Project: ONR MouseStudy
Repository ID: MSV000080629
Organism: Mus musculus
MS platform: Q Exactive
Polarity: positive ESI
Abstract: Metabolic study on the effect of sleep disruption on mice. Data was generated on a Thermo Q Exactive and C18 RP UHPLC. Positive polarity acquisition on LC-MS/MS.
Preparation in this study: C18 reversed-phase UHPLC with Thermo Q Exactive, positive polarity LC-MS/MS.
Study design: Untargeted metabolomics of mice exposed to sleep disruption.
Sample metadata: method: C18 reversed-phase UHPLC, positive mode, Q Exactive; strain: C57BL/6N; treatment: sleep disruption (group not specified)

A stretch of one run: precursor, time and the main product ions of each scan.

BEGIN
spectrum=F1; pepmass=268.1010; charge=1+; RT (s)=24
70.0654 30;
84.0809 273;
87.0441 30;
110.0713 60;
130.0862 104;
136.0617 1000;
137.0458 156;
137.0660 49;
140.0706 168;
150.0550 95;
152.0567 456;
196.0719 39;
197.0555 401;
198.0589 38;
208.0725 60;
224.1273 32;
250.0826 56
END

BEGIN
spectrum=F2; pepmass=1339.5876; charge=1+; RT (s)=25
83.0493 49;
95.0492 45;
98.0600 41;
108.0808 34;
110.0601 254;
113.0597 62;
126.0550 37;
127.0865 39;
135.0913 40;
136.0757 74;
140.0705 253;
150.0915 30;
152.0705 49;
153.1024 58;
154.0862 40;
169.0972 405;
177.1020 56;
195.1127 236;
200.0552 38;
213.1233 647;
214.1268 37;
231.1339 1000;
232.1375 71;
259.0924 85;
361.1971 78;
491.2590 43
END

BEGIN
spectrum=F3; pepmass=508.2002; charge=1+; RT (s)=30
70.0655 17;
84.0809 26;
86.0965 19;
102.0912 15;
116.0705 14;
143.1176 21;
239.1391 13;
291.1044 439;
292.1077 49;
508.1997 1000
END

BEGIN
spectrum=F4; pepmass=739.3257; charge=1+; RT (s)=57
60.9842 36;
111.0444 39;
115.1484 42;
117.9541 45;
121.9603 43;
128.0706 771;
138.0548 488;
146.0811 250;
166.1345 41;
168.0658 97;
186.0764 88;
198.1125 955;
199.1153 68;
216.1230 1000;
217.1277 53;
234.1337 237;
303.1176 94;
316.2946 49;
321.6813 49;
419.2043 190;
466.1739 52
END

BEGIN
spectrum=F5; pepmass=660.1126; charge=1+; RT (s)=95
162.0554 30;
238.0385 95;
246.0059 68;
256.0493 63;
264.0176 920;
265.0208 94;
282.0280 875;
283.0312 90;
453.0604 1000;
454.0633 238;
471.0701 57
END

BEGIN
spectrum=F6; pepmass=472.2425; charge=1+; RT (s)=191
124.0757 57;
168.0654 63;
180.1019 1000;
181.1053 104;
303.1695 255;
304.1728 55;
347.1602 285;
348.1637 54;
472.2421 34
END

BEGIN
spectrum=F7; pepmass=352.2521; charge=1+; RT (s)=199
67.0545 36;
69.0702 50;
81.0700 91;
84.0809 39;
93.0699 71;
95.0856 94;
105.0699 52;
107.0856 76;
109.0648 43;
109.1013 70;
119.0853 46;
121.1012 74;
123.0802 38;
123.1169 48;
131.0854 41;
133.1012 63;
135.1166 34;
145.1012 53;
147.1166 36;
157.1012 65;
159.1166 57;
171.1167 37;
180.1016 53;
181.1050 35;
204.1747 54;
210.0587 100;
211.1481 43;
271.1688 37;
290.2107 94;
299.2002 35;
308.2202 82;
309.2212 34;
317.2140 34;
333.2045 37;
335.2282 38;
352.2488 1000
END

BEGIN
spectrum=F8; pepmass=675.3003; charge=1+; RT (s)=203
70.0656 51;
180.1018 1000;
181.1050 84;
202.0829 57;
327.1671 192;
328.1689 32;
383.1268 531;
384.1307 109;
470.2664 60
END

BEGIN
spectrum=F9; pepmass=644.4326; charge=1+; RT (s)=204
70.0655 47;
72.0812 35;
84.0809 43;
86.0966 63;
140.0683 33;
180.1021 31;
412.3205 42;
448.3432 30;
483.3944 49;
501.4047 1000;
502.4081 339;
519.4152 634;
520.4184 270
END

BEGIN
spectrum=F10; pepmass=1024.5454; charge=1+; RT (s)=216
70.0655 46;
197.1288 41;
335.2351 120;
353.2472 401;
354.2505 105;
371.2579 1000;
372.2615 220;
389.2690 83;
406.2960 89;
424.3055 882;
425.3093 192;
504.2617 276;
505.2677 69
END

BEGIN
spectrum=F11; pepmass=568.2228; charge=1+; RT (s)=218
393.2094 324;
394.2125 100;
411.2203 739;
412.2238 195;
429.2309 529;
430.2343 141;
447.2415 417;
448.2452 131;
465.2530 55;
491.1776 56;
509.1872 141;
510.1918 55;
527.1982 1000;
528.2017 304;
545.2088 219;
546.2109 68
END

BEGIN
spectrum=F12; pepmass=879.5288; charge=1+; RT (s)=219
145.1011 32;
159.1168 41;
199.1479 32;
213.1635 61;
227.1792 35;
241.1947 40;
245.1535 35;
319.2416 33;
337.2522 53;
355.2631 1000;
356.2663 230;
373.2735 549;
374.2768 118
END

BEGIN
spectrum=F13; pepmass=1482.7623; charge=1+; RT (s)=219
337.2518 47;
355.2631 1000;
356.2663 155;
373.2735 848;
374.2769 143;
391.2836 38;
408.3104 152
END

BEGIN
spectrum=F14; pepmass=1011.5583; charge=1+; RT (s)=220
337.2515 47;
355.2630 1000;
356.2662 217;
373.2735 866;
374.2768 198;
391.2842 52;
408.3104 169;
409.3136 46
END

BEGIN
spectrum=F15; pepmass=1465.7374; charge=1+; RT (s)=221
213.1635 37;
337.2518 37;
355.2632 1000;
356.2664 162;
373.2736 830;
374.2768 135
END

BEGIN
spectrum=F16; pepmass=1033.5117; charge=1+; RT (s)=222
142.9389 71;
355.2631 518;
356.2667 154;
373.2738 392;
374.2780 122;
408.3101 31;
411.2211 42;
411.2885 50;
413.2662 1000;
414.2696 240;
429.2318 41;
429.2991 284;
430.3044 53;
431.2757 53;
447.2394 77;
509.1876 34;
527.1990 250;
528.2017 75
END

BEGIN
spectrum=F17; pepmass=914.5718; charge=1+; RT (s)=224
159.1166 43;
213.1637 37;
247.1692 34;
337.2513 59;
355.2632 600;
356.2665 149;
373.2738 1000;
374.2772 232;
391.2842 53;
408.3111 52
END

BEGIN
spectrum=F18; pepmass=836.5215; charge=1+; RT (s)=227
155.1068 55;
159.1170 44;
173.1173 139;
195.1380 111;
213.1466 77;
231.1739 34;
247.1689 46;
277.2164 91;
295.2251 98;
337.2522 35;
355.2632 434;
356.2678 78;
373.2738 1000;
374.2766 224;
408.3107 70
END

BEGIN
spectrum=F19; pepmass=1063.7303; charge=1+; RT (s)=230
72.0812 40;
84.0805 38;
112.0756 51;
112.1121 51;
394.3089 38;
412.3186 194;
413.3221 49;
430.3293 147;
448.3419 715;
449.3442 141;
483.3953 133;
501.4048 436;
502.4083 38;
519.4155 1000;
520.4195 247;
559.3526 33;
710.8917 37
END

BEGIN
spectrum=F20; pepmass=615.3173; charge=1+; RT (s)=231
95.0854 34;
140.0682 38;
146.0577 121;
148.0733 308;
156.0781 38;
166.0865 31;
180.1019 37;
189.0757 91;
190.0838 293;
191.0878 38;
202.0838 1000;
203.0873 111;
255.1852 31;
279.1461 94;
281.1277 259;
281.1607 77;
307.1404 41;
311.1363 73;
313.1515 276;
314.1547 73;
315.1678 204;
321.1579 103;
322.1642 37;
325.1523 242;
326.1546 43;
327.1680 93;
355.2642 43;
365.1481 160;
366.1537 346;
367.1602 122;
446.2459 32;
490.2332 261;
491.2406 214;
492.2467 154;
518.4301 86;
615.3218 611
END

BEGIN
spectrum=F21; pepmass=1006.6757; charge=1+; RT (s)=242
70.0655 37;
72.0812 47;
177.0538 35;
412.3210 44;
430.3300 121;
448.3421 1000;
449.3453 273;
908.6973 102;
909.7057 39;
926.7205 86;
927.7176 36
END

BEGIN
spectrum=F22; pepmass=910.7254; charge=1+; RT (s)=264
70.0656 32;
72.0812 46;
84.0809 39;
86.0965 34;
112.0754 34;
142.1770 30;
249.9537 31;
355.2610 40;
412.3159 30;
414.3362 193;
432.3470 1000;
433.3530 228;
448.3440 108;
467.3176 32;
607.9322 34;
910.7197 179
END

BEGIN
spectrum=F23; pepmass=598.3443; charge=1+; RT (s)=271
146.0600 76;
162.0549 338;
163.0584 30;
180.1019 1000;
181.1053 184;
190.0497 146;
208.0604 260;
305.1845 76
END

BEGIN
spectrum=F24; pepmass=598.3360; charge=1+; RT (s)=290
146.0601 240;
162.0550 1000;
163.0585 84;
174.0551 32;
190.0499 462;
191.0533 40;
192.0653 69;
208.0605 986;
209.0638 87;
355.2634 250;
356.2667 68
END

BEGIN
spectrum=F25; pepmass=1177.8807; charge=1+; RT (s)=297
135.1166 46;
161.1324 31;
175.1480 37;
195.1377 41;
215.1794 60;
221.1535 41;
243.2103 38;
247.1689 34;
321.2571 40;
339.2681 112;
357.2787 1000;
358.2819 181;
375.2890 54
END

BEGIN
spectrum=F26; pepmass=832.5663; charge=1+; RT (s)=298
62.0605 227;
155.0103 46;
268.2632 65;
299.2574 1000;
300.2607 187;
379.2249 56;
422.2666 211;
423.2698 43;
440.2772 277;
441.2807 53
END
